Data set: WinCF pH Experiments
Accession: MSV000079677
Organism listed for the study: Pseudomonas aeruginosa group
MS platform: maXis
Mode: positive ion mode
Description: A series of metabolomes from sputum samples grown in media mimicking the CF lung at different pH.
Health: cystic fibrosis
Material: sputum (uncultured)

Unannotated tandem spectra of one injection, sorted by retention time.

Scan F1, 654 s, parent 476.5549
strong (>30%): 476.554
medium (5-30%): 124.106 134.127 167.167 201.126 228.265 240.304 266.321 268.331 280.341 296.368 297.371 329.258 399.293 418.368 429.340 434.359 470.906 472.529 473.552 474.437 474.559

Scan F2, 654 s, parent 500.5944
strong (>30%): 498.471 500.596
medium (5-30%): 119.104 133.089 155.147 178.141 218.165 229.269 254.281 254.318 258.325 270.314 272.300 273.337 287.356 320.339 348.220 348.379 366.417 430.465 455.424 497.651

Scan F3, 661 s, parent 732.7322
strong (>30%): 184.129
medium (5-30%): 337.369 551.492 589.821 663.642 687.656 688.655
weak (<5%): 65.094 159.166 184.173 240.267 265.334 307.380 339.398 340.385 392.407 552.506 653.587 666.677 686.631 689.668 690.662

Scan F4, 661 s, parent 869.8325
strong (>30%): 207.186 208.171
medium (5-30%): 124.125 150.113 165.162 204.185 206.189 209.169
weak (<5%): 151.111 166.145 166.163 205.173 209.217 210.172

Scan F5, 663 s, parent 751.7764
strong (>30%): 184.128 361.384 551.499 663.657 685.651
medium (5-30%): 135.158 152.054 164.059 185.129 185.187 285.313 362.387 363.398 385.392 387.427 441.382 532.460 607.581 608.579 613.729 664.656 686.648

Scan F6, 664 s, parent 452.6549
strong (>30%): 452.656
weak (<5%): 124.159 229.187 242.253 272.291 286.937 320.085 323.305 340.375 345.304 366.348 370.423 419.030 441.224 450.659

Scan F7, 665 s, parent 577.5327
strong (>30%): 155.169 256.305 383.376 405.362 406.362 577.533
medium (5-30%): 95.102 111.131 124.107 137.156 258.831 284.334 295.302 324.405 327.305 384.378 384.432 385.380 464.322 493.426 524.621 575.492

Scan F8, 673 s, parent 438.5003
strong (>30%): 438.501
medium (5-30%): 214.215 284.294 312.322
weak (<5%): 102.070 111.116 137.130 171.919 186.184 186.219 203.797 214.252 215.219 223.799 240.265 242.242 243.248 270.280 270.309 271.271 279.266 436.219

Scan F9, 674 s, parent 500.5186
strong (>30%): 500.520
medium (5-30%): 96.092 120.966 166.944 201.203 230.232 241.273 244.256 254.278 255.281 272.291 291.186 296.310 339.290 414.319 439.167 451.892 460.443 467.527 497.551 498.492 498.550

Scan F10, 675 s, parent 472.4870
strong (>30%): 472.489
medium (5-30%): 95.083 115.075 131.081 135.075 171.131 172.138 184.012 193.128 206.110 227.256 235.065 246.270 252.249 291.185 292.234 331.090 340.330 375.935 403.358 429.280 469.519

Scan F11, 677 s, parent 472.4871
strong (>30%): 472.488
medium (5-30%): 111.114 124.088 129.088 131.145 137.058 146.108 148.095 153.132 154.127 177.171 183.113 190.099 219.028 223.148 246.267 254.298 260.248 354.194 391.348 457.453 469.532

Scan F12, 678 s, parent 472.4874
strong (>30%): 472.486
medium (5-30%): 111.068 130.154 137.128 139.926 148.083 151.114 153.127 182.111 217.109 232.206 241.274 256.296 282.273 287.177 291.274 298.332 330.050 335.147 356.240 417.761 469.546

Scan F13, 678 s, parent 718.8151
strong (>30%): 184.073 716.800 718.819
medium (5-30%): 138.137 167.083 181.114 185.069 185.088 219.117 229.181 242.130 293.292 339.288 452.529 482.533 483.529 494.525 496.530 576.546 577.519 715.810 716.704

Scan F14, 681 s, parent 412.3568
strong (>30%): 410.477 412.359
medium (5-30%): 95.085 123.118 147.081 158.151 182.194 186.187 187.102 193.192 198.797 221.167 256.268 298.339 301.226 304.052 315.142 326.341 347.304 409.908 410.327 410.436

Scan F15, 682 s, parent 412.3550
strong (>30%): 412.356
medium (5-30%): 97.113 119.082 123.084 123.115 132.091 141.983 155.111 157.098 158.154 159.165 186.219 200.203 253.114 256.261 256.283 296.330 299.321 308.190 367.176 410.430 410.466

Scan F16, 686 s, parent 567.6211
strong (>30%): 282.313
medium (5-30%): 95.089 156.177 159.089 254.285 255.288 256.260 268.302 279.786 283.314 298.307 309.285 325.309 464.513 471.437 510.555 511.551 520.578 523.418 550.560 565.535 567.617

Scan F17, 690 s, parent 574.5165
strong (>30%): 574.510
medium (5-30%): 104.999 107.938 122.103 124.090 144.082 166.090 177.117 207.021 209.140 223.124 256.266 269.244 270.271 284.288 293.176 301.046 309.195 347.252 402.197 530.543 572.519

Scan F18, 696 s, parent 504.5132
strong (>30%): 501.525 504.513
medium (5-30%): 124.083 135.114 137.092 137.132 151.151 169.162 180.086 237.099 242.278 252.226 256.268 270.316 279.195 288.934 303.088 326.347 334.313 366.373 453.930 457.406

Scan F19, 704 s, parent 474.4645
strong (>30%): 472.487
medium (5-30%): 109.104 123.122 206.107 240.262 258.283 268.301 309.315 317.691 331.225 362.170 375.181 375.266 390.752 417.103 431.350 457.458 471.190 472.069 472.321 472.947 474.459

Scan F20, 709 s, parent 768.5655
strong (>30%): 184.072
medium (5-30%): 117.090 132.107 164.009 184.103 184.114 185.114 195.001 321.236 389.310 466.532 467.535 482.537 563.539 579.515 585.521 605.542 626.542 627.522 707.492 725.506 766.563

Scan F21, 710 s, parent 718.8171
strong (>30%): 184.074 466.533 718.817
medium (5-30%): 125.018 175.135 185.075 233.074 235.139 283.270 340.298 360.021 378.278 391.286 419.848 461.438 467.539 509.585 575.525 576.509 578.541 715.823 716.810

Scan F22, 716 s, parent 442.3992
strong (>30%): 442.402
medium (5-30%): 117.105 118.081 119.088 123.126 135.003 138.052 149.017 177.157 186.188 198.218 227.246 241.106 269.299 282.308 299.203 305.312 326.263 333.350 422.476 433.021 440.480

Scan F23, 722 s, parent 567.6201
strong (>30%): 264.268 265.271 282.277 282.313
medium (5-30%): 135.115 160.094 164.159 186.008 236.233 252.269 254.283 268.302 269.302 283.281 283.317 284.294 464.524 510.563 521.578 530.528 548.559 551.604

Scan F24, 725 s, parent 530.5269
strong (>30%): 528.551 530.524
medium (5-30%): 124.083 149.086 158.967 162.044 248.240 251.126 258.286 259.297 283.330 286.308 288.202 292.296 357.220 385.274 430.096 434.063 458.279 483.331 485.470 527.521

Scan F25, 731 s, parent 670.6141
strong (>30%): 166.099 670.613
medium (5-30%): 84.956 120.080 121.043 124.092 125.089 133.090 137.070 149.067 163.125 164.083 165.100 166.062 235.911 283.314 293.226 322.247 347.302 466.536 667.704 668.407

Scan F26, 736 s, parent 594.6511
strong (>30%): 254.285 282.313 493.555
medium (5-30%): 115.089 186.132 194.892 226.250 255.288 264.270 268.298 282.277 283.313 296.334 398.478 465.523 466.533 483.520 492.546 538.592 538.708 591.530 592.673

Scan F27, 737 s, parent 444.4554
strong (>30%): 444.454
medium (5-30%): 114.090 125.070 135.003 158.158 160.983 165.089 210.116 254.285 309.139 309.244 311.310 352.673 361.333 383.009 387.112 401.336 403.209 408.885 441.481 441.869
weak (<5%): 151.080

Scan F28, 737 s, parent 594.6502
strong (>30%): 282.316 296.325 538.584 592.642
medium (5-30%): 149.042 195.128 243.287 254.285 256.260 264.261 300.288 464.534 482.524 492.550 493.562 494.555 505.480 510.558 539.584 591.607 592.496 594.649

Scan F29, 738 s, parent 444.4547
strong (>30%): 444.453
medium (5-30%): 59.965 109.099 123.078 124.083 125.133 169.157 180.110 183.172 191.180 215.048 268.166 294.270 310.269 321.022 321.229 324.357 333.278 341.320 368.030 383.149 401.288

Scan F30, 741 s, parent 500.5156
strong (>30%): 500.518
medium (5-30%): 120.095 124.087 161.021 206.887 283.325 286.301 369.106 497.535 498.547
weak (<5%): 97.066 189.037 226.255 231.137 242.281 255.284 269.301 273.153 277.249 280.732 287.314 498.512

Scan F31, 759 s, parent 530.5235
strong (>30%): 528.548
medium (5-30%): 115.837 123.077 137.122 141.084 165.094 198.216 251.171 270.266 270.308 303.218 305.160 305.243 321.395 348.355 367.411 389.799 441.233 485.367 527.442 528.428 528.719

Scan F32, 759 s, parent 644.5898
strong (>30%): 264.266
medium (5-30%): 252.265 265.269 282.278 644.591
weak (<5%): 612.594 630.610

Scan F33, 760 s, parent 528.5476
strong (>30%): 525.577 528.544
medium (5-30%): 124.087 141.131 198.219 230.071 254.281 255.285 268.311 273.303 283.322 359.431 436.488 472.163 482.518 493.541 507.560 525.052 525.665 526.542 526.580 526.630

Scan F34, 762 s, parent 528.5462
strong (>30%): 525.578 528.552
medium (5-30%): 97.095 163.909 219.039 228.041 244.268 252.172 255.287 267.248 268.306 269.301 282.310 283.318 296.332 436.491 437.492 461.145 489.510 502.663 520.925 526.528

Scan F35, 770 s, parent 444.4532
strong (>30%): 444.453
medium (5-30%): 109.101 115.073 122.098 124.083 141.120 149.015 161.079 162.102 163.108 182.092 226.082 240.262 267.067 271.169 279.062 338.338 361.152 382.375 404.296 442.342 442.392

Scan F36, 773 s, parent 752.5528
strong (>30%): 164.006 184.073 361.271 363.292 390.274
medium (5-30%): 105.073 120.966 135.015 135.115 253.890 305.288 337.268 362.272 387.288 388.297 389.301 392.288 609.537 613.538 695.461 750.532 752.547

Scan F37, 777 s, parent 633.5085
strong (>30%): 266.284 268.299 286.308 614.628 616.641 633.505
medium (5-30%): 123.116 135.117 155.141 184.185 211.210 231.090 264.262 269.308 297.952 350.267 366.377 367.376 368.394 490.399 536.567 612.587

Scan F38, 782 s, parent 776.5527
strong (>30%): 184.072
medium (5-30%): 120.968 164.008 184.104 185.076 361.274 385.276 386.285 387.284 389.304 390.273 494.562 508.569 575.512 729.487 734.520 772.545 773.668 774.545 774.639 774.872 776.555
